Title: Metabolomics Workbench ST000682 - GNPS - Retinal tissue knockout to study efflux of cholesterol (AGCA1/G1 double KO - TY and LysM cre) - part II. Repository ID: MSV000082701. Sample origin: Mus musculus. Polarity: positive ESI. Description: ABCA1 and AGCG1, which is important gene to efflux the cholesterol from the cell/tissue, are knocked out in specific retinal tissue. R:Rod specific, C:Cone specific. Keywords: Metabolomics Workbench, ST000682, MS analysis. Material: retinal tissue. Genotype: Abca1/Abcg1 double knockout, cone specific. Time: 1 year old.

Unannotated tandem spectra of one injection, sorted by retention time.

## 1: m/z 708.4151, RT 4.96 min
88.1129	180,
223.0530	41,
279.1155	46,
335.1786	47,
453.1264	88,
509.1868	310,
565.2502	224,
621.3134	1000,
638.3350	161,
708.4178	811

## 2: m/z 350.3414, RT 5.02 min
149.0224	578,
150.0254	888,
151.0276	1000,
206.0856	73,
207.0925	177,
239.1532	40,
261.1212	58,
281.1708	169,
350.3381	591

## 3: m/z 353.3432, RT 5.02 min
69.0728	50,
74.0979	49,
75.1004	45,
149.0213	382,
150.0266	470,
151.0269	594,
206.0870	67,
207.0942	193,
281.1715	148,
333.2005	55,
350.2115	40,
350.3433	1000

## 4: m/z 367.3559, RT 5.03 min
88.1123	1000,
89.1154	304,
149.0237	141,
150.0267	164,
151.0283	231,
206.0895	65,
207.0868	84,
266.1649	51,
281.1640	106,
281.2078	42,
285.2924	58,
322.3076	45,
333.2941	68,
350.1975	41,
350.3393	651,
353.1667	41,
353.3585	451,
353.3981	41

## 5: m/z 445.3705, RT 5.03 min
59.0616	140,
139.0748	183,
149.0236	267,
150.0316	130,
151.0242	116,
193.0877	159,
207.0971	153,
251.0456	75,
281.1448	119,
281.1669	99,
284.2931	79,
301.1565	143,
317.3166	105,
322.3034	148,
335.3281	173,
335.3410	86,
350.3447	944,
353.2512	155,
353.3570	1000,
367.2131	90,
367.2430	585,
367.2664	232,
367.2888	135,
367.3172	68,
367.3546	402,
367.3775	260,
380.2691	276,
445.3769	343

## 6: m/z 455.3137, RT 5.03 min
59.0615	64,
149.0251	72,
225.1546	44,
251.0456	57,
281.1699	46,
289.2829	49,
307.3036	32,
322.3037	36,
335.3242	66,
349.3232	61,
350.3447	311,
353.2508	65,
353.3164	41,
353.3520	215,
367.2695	102,
367.3414	62,
367.3617	89,
380.2112	88,
380.2635	142,
380.3818	35,
414.2698	150,
414.2944	37,
445.2179	38,
445.2503	54,
445.3156	50,
445.3701	127,
445.4036	65,
455.3120	1000

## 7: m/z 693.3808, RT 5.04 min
59.0630	166,
88.1141	46,
301.1458	58,
350.3429	269,
353.3422	83,
353.3622	65,
367.2372	54,
367.2689	101,
367.3606	89,
380.2742	58,
413.2684	82,
414.2602	191,
445.2579	139,
445.3585	160,
455.3117	1000,
693.3856	529

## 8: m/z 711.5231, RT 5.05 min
59.0623	363,
184.0743	54,
350.3440	62,
414.2759	52,
455.3118	349,
579.5343	1000,
693.3865	376,
693.4842	48,
694.3958	638,
694.4435	142,
694.5380	296

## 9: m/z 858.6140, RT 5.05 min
59.0622	80,
579.5351	70,
673.5193	1000,
694.3990	61,
711.5021	723

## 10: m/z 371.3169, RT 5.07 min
57.0722	60,
59.0623	768,
69.0696	80,
129.0516	146,
147.0671	41,
149.0226	1000,
205.0864	175,
241.1892	105,
313.1426	359,
313.2320	190,
337.1435	41,
337.2139	503,
353.3284	42

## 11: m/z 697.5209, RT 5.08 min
184.0724	727,
385.2942	44,
433.3290	67,
519.3668	53,
653.4406	50,
670.4682	59,
675.5450	1000,
697.5213	104

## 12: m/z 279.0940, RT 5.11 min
121.0290	67,
149.0231	1000,
205.0860	166

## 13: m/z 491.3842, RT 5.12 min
59.0618	287,
149.0227	1000,
167.0318	74,
279.1604	108,
391.2867	387,
417.1560	65,
417.1715	71,
474.3209	44,
491.3849	86

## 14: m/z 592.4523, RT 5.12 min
149.0223	116,
167.0324	17,
229.0009	5,
279.1111	10,
279.1590	19,
306.1384	6,
340.3624	20,
352.3671	18,
357.2971	8,
361.1021	6,
391.2831	112,
391.3651	5,
417.1557	51,
417.1934	8,
417.2362	12,
417.2689	6,
418.2827	5,
418.3156	10,
491.2857	10,
491.3869	57,
491.4485	11,
522.1128	6,
576.4144	5,
592.4501	1000

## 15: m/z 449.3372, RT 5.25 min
59.0627	852,
301.1398	409,
366.2630	61,
413.2669	1000,
449.3400	317

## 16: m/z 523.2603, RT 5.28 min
107.0484	77,
121.0640	48,
131.0524	100,
131.0857	208,
133.0654	51,
144.0559	61,
145.0654	48,
147.0788	60,
159.0199	164,
159.0800	1000,
215.0822	125,
253.1227	162,
523.2618	942

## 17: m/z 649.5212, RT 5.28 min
131.0489	63,
131.0872	79,
159.0210	162,
159.0805	717,
163.1153	55,
215.0800	160,
253.1234	109,
523.2652	1000,
649.5296	209

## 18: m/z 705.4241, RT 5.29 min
159.0193	58,
159.0797	287,
163.1111	123,
184.0723	1000,
185.0746	163,
215.0824	98,
219.1732	165,
253.1211	60,
523.2597	904,
632.3383	93,
649.3661	42,
649.4498	98,
649.5219	500,
705.4196	81

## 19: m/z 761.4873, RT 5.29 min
184.0722	370,
219.1737	576,
523.2622	179,
576.5088	251,
632.3326	211,
649.4438	43,
649.5198	114,
688.3898	98,
688.4244	45,
705.5274	1000,
744.4583	65,
754.5355	670

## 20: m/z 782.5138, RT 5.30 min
184.0727	205,
778.5398	1000,
782.5179	207

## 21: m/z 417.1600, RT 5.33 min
147.1175	64,
149.0224	734,
340.3581	1000,
417.1635	184

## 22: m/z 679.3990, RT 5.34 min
59.0627	101,
119.0855	60,
519.3677	43,
621.3467	200,
653.4433	1000,
670.4703	370

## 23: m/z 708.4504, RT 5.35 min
88.1128	82,
184.0728	331,
653.4402	68,
679.3911	133,
701.5590	365,
704.5247	1000

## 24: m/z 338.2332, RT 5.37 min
59.0627	897,
60.0639	170,
60.0834	192,
101.0596	67,
115.0771	41,
149.0211	1000,
205.0831	165,
313.1406	73,
313.1558	56,
313.1918	173,
321.1864	80

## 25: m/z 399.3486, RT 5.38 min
301.1443	229,
338.2218	47,
338.3424	198,
352.2508	51,
352.3563	1000,
366.3748	86,
371.2426	57,
383.2267	67,
383.3296	997

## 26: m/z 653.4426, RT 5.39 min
119.0851	428,
301.1400	1000,
352.3573	106,
383.3323	123,
447.3478	253,
469.3526	588,
579.2922	48,
579.3277	44,
579.4521	41,
653.4427	429

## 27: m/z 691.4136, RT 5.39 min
184.0723	517,
301.1418	47,
413.2667	106,
689.5603	1000

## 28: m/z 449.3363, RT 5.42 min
59.0622	261,
149.0229	1000,
167.0334	80,
279.1592	59,
301.1405	54,
391.2848	210,
449.3399	103

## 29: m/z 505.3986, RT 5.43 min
59.0626	773,
149.0219	332,
149.0953	40,
165.0896	1000,
167.0331	49,
183.1039	86,
193.0965	42,
211.0948	319,
279.1651	130,
301.1407	170,
307.1081	45,
363.1703	90,
391.2888	674,
431.3993	49,
449.3466	699,
449.3974	80,
449.4360	130,
463.3769	612,
463.4300	40,
475.3146	123,
475.4199	51,
481.4043	41,
481.4706	139,
492.4236	125,
498.3373	152,
498.4221	291,
498.4612	52,
505.4016	340

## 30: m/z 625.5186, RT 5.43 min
149.0231	224,
165.0911	460,
167.0268	69,
211.0976	160,
279.1622	101,
301.1392	157,
339.2895	121,
341.3021	86,
363.1560	51,
391.2870	538,
419.2614	64,
449.3338	213,
449.3592	142,
463.3673	164,
463.3815	125,
463.3977	140,
475.2895	49,
492.3291	74,
492.4237	79,
498.3152	45,
498.4101	370,
498.4958	99,
505.3275	65,
505.3626	90,
505.4073	397,
505.4409	106,
505.4639	70,
625.5145	1000

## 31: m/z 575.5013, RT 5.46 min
165.0896	121,
252.2677	82,
264.2687	709,
282.2797	119,
429.3728	1000,
446.4282	51,
447.3535	80,
464.4449	468,
482.4552	87,
575.5084	145

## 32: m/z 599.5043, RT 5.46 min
149.0228	46,
165.0904	35,
252.2690	49,
264.2684	421,
282.2830	47,
313.2757	138,
401.3423	42,
429.2114	31,
429.3731	598,
446.4406	32,
447.3713	35,
464.4509	387,
482.4590	49,
575.5009	208,
599.5016	1000

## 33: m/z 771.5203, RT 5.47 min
184.0732	304,
599.5046	42,
730.5365	356,
754.5386	1000

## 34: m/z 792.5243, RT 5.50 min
184.0735	174,
310.2718	94,
385.2732	292,
603.5154	42,
719.5754	1000

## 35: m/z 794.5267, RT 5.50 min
184.0739	191,
310.2769	157,
385.2730	556,
408.2563	58,
602.5154	53,
603.5331	125,
609.5208	339,
651.5236	90,
719.5702	1000,
719.6479	51,
792.5234	812,
792.5880	118,
794.5281	621

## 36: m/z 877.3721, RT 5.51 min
184.0723	134,
609.5339	59,
675.5335	941,
719.5653	85,
792.5080	104,
794.5319	62,
854.5571	1000,
860.5415	851

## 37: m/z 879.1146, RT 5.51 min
124.9997	66,
184.0725	1000,
185.0748	176,
854.5739	41,
876.7668	125

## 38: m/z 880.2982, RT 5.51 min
124.9993	42,
184.0725	1000,
185.0753	336,
186.0767	121,
695.5031	146,
877.7688	116,
878.5729	58

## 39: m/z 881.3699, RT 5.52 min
184.0729	1000,
185.0757	330,
186.0771	183,
695.5018	45,
696.5075	163,
878.7657	72

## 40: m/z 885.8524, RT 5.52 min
184.0722	66,
625.5164	48,
697.5103	54,
698.5172	209,
700.5336	277,
881.5771	1000,
882.5767	280,
883.5801	773

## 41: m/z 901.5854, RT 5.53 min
625.5186	67,
696.5027	75,
698.5168	109,
700.5376	280,
717.4811	140,
718.4863	988,
841.4738	100,
842.4801	1000,
881.5779	514,
882.5768	161,
883.5795	342,
885.5560	323,
898.6797	60

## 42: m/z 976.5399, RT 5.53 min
718.4896	262,
842.4810	214,
901.5560	1000,
976.5389	131

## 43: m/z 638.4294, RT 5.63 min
327.0776	106,
335.1748	50,
383.1397	213,
439.2031	613,
453.1243	42,
495.2662	413,
509.1847	143,
551.3246	1000,
565.2435	134,
568.3625	49,
609.3792	248,
621.3107	925,
638.4313	66

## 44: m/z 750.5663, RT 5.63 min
184.0721	192,
223.0483	47,
327.0840	52,
335.1772	60,
383.1387	107,
439.2039	341,
453.1243	70,
495.2661	287,
509.1823	220,
551.3281	603,
565.2426	167,
568.3568	47,
609.3871	154,
621.3052	1000,
638.3434	145,
638.4450	42,
750.5579	528

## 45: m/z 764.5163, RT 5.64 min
184.0730	142,
439.2039	141,
495.2653	153,
509.1867	105,
551.3317	286,
565.2455	85,
609.3821	54,
621.3079	445,
621.4866	61,
622.4921	98,
623.4934	882,
638.3415	78,
750.5638	504,
764.5180	1000

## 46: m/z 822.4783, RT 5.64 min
184.0719	17,
439.2044	11,
495.2657	11,
509.1830	12,
551.3293	31,
621.3110	55,
621.4870	24,
622.4911	29,
623.4929	274,
637.5178	22,
750.5674	64,
764.5146	280,
822.4822	1000

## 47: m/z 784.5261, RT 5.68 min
184.0736	408,
219.1738	200,
780.5547	1000

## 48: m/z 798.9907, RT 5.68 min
184.0736	106,
219.1740	401,
780.5555	1000,
784.4965	49,
784.5671	195

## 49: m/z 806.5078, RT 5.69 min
184.0731	660,
185.0763	82,
219.1739	162,
780.5525	1000,
784.5447	264

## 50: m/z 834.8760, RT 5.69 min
184.0728	143,
780.5505	122,
806.5540	1000

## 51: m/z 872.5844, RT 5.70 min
717.4852	246,
815.4558	136,
854.5701	251,
858.5082	1000,
872.5840	148
